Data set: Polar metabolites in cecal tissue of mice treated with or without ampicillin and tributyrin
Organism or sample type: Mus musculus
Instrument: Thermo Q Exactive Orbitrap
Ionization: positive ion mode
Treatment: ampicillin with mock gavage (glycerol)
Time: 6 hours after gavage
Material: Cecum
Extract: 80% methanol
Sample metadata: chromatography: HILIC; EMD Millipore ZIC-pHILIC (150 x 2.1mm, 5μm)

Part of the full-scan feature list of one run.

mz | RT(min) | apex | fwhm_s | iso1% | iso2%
84.044 | 11.50 | 9.6e4 | 13 | - | -
475.132 | 11.51 | 2.2e5 | 17 | 22 | 8
102.102 | 11.53 | 3.6e5 | 10 | - | -
149.082 | 11.53 | 2.7e5 | 25 | - | -
112.087 | 11.53 | 2.4e5 | 19 | - | -
202.180 | 11.53 | 2.1e5 | 21 | - | -
60.064 | 11.53 | 1.6e5 | 12 | - | -
103.039 | 11.57 | 5.5e5 | 15 | - | -
166.086 | 11.57 | 2.3e5 | 19 | - | -
130.098 | 11.57 | 2.3e5 | 12 | - | -
85.028 | 11.60 | 3.9e5 | 12 | - | -
120.102 | 11.63 | 4.5e5 | 21 | - | -
161.130 | 11.63 | 4.0e5 | 15 | - | -
76.076 | 11.63 | 2.4e5 | 10 | - | -
102.091 | 11.66 | 5.4e5 | 19 | - | -
153.033 | 11.73 | 2.2e5 | 19 | - | -
162.181 | 11.73 | 2.2e5 | 8 | - | -
88.087 | 11.73 | 1.8e5 | 10 | - | -
143.082 | 11.73 | 1.1e5 | 33 | - | -
60.081 | 11.76 | 8.0e5 | 8 | - | -
167.013 | 11.76 | 5.1e5 | 23 | - | -
268.104 | 11.76 | 4.3e5 | 110 | - | -
89.071 | 11.76 | 2.7e5 | 10 | - | -
192.062 | 11.76 | 2.5e5 | 15 | - | -
137.046 | 11.76 | 1.7e5 | 27 | - | -
127.087 | 11.76 | 9.0e4 | 70 | - | -
333.169 | 11.79 | 6.8e5 | 12 | 14 | -
166.086 | 11.79 | 2.4e5 | 31 | - | -
125.986 | 11.79 | 1.5e5 | 12 | - | -
124.100 | 11.79 | 1.4e5 | 19 | - | -
126.055 | 11.79 | 1.2e5 | 33 | - | -
251.141 | 11.79 | 1.0e5 | 8 | - | -
144.102 | 11.82 | 3.1e5 | 15 | - | -
262.129 | 11.82 | 2.8e5 | 13 | - | -
123.078 | 11.82 | 2.5e5 | 10 | - | -
227.079 | 11.82 | 1.9e5 | 8 | - | -
161.092 | 11.82 | 1.7e5 | 12 | - | -
144.066 | 11.82 | 1.5e5 | 23 | - | -
112.050 | 11.82 | 1.5e5 | 73 | - | -
241.155 | 11.82 | 1.4e5 | 29 | - | -
